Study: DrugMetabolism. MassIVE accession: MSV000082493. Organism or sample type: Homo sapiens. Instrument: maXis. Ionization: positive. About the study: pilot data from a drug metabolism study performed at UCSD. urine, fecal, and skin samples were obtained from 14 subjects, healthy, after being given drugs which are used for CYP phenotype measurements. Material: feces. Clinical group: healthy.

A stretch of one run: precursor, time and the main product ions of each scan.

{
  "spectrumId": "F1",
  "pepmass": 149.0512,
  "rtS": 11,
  "peaks": [[82.0095,60],[105.0322,120],[105.9598,66],[110.0061,424],[122.0684,82],[128.0160,1000],[133.0127,51],[146.0265,136]]
}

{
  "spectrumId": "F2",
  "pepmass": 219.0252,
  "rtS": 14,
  "peaks": [[139.0210,52],[142.0773,44],[143.0130,51],[147.0120,117],[148.0609,45],[148.1117,70],[159.0007,51],[167.0308,63],[168.0763,41],[175.1179,41],[177.0225,46],[191.0341,54],[197.0563,43],[200.0428,77],[205.0485,45],[206.0445,45],[209.0441,134],[219.0240,1000]]
}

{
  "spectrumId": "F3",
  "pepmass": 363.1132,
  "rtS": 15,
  "peaks": [[174.0397,60],[183.0479,278],[184.0448,62],[191.0408,81],[192.0504,205],[193.0537,86],[201.0516,65],[203.0493,121],[233.0492,60],[245.0497,123],[255.0685,61],[263.0598,102],[264.0738,311],[272.0631,90],[273.0792,1000],[274.0798,91],[275.0672,97],[305.0684,87]]
}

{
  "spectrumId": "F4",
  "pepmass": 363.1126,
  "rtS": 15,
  "peaks": [[145.0466,186],[148.0563,133],[163.0528,102],[164.0755,133],[184.0532,309],[191.0348,152],[192.0531,355],[200.0421,182],[203.0505,433],[245.0517,178],[255.0787,159],[263.0604,110],[264.0742,269],[271.0777,123],[272.0646,353],[273.0816,1000],[274.0751,106],[282.0871,222]]
}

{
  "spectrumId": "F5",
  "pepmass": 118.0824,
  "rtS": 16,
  "peaks": [[100.0715,122],[101.0521,109],[118.0821,1000]]
}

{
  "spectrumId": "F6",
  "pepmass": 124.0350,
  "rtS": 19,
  "peaks": [[80.0425,120],[95.0460,61],[97.0264,68],[106.0234,108],[124.0367,1000]]
}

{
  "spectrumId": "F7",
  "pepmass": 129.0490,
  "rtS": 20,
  "peaks": [[84.0412,69],[85.0283,76],[110.0559,61],[112.0821,305],[113.0284,44],[125.0333,64],[127.0209,84],[129.0479,1000]]
}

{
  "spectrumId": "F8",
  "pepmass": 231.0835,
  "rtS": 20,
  "peaks": [[123.9414,77],[130.1026,77],[131.0566,77],[160.9934,90],[161.0870,87],[164.0277,96],[166.0852,103],[172.0936,80],[173.0943,90],[174.0775,90],[174.1242,93],[176.9840,90],[184.0437,87],[184.1044,347],[186.1096,203],[200.1209,87],[209.0325,93],[231.0840,1000]]
}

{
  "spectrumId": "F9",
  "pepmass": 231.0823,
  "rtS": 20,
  "peaks": [[88.0127,22],[127.0328,38],[133.0447,32],[142.0444,26],[142.0739,24],[157.0737,27],[160.0833,24],[175.0450,36],[184.0707,25],[185.0835,39],[190.9641,22],[195.0434,24],[203.1064,37],[209.0500,23],[210.0287,41],[213.0369,52],[216.0590,23],[231.0821,1000]]
}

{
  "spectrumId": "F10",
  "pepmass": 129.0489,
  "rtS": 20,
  "peaks": [[82.0594,109],[84.0395,245],[100.0334,86],[113.9955,64],[114.0212,75],[118.0054,92],[129.0491,1000]]
}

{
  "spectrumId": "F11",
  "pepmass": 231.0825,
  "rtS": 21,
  "peaks": [[100.0692,45],[101.0755,32],[114.0519,31],[152.0694,76],[154.0824,37],[156.0512,44],[164.9428,35],[170.0551,33],[170.0813,32],[172.0582,32],[184.1076,51],[186.1318,35],[189.0006,35],[195.1544,49],[199.0923,35],[202.0226,39],[206.0265,39],[231.0819,1000]]
}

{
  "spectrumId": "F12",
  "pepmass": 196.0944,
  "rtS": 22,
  "peaks": [[87.0387,76],[89.0557,87],[96.0384,604],[101.0535,117],[124.0305,60],[133.0775,60],[134.0900,92],[139.0759,144],[148.0615,95],[152.9842,57],[156.0696,130],[161.0360,60],[170.9408,84],[174.9713,62],[175.1223,138],[179.0034,60],[179.1596,60],[196.0960,1000]]
}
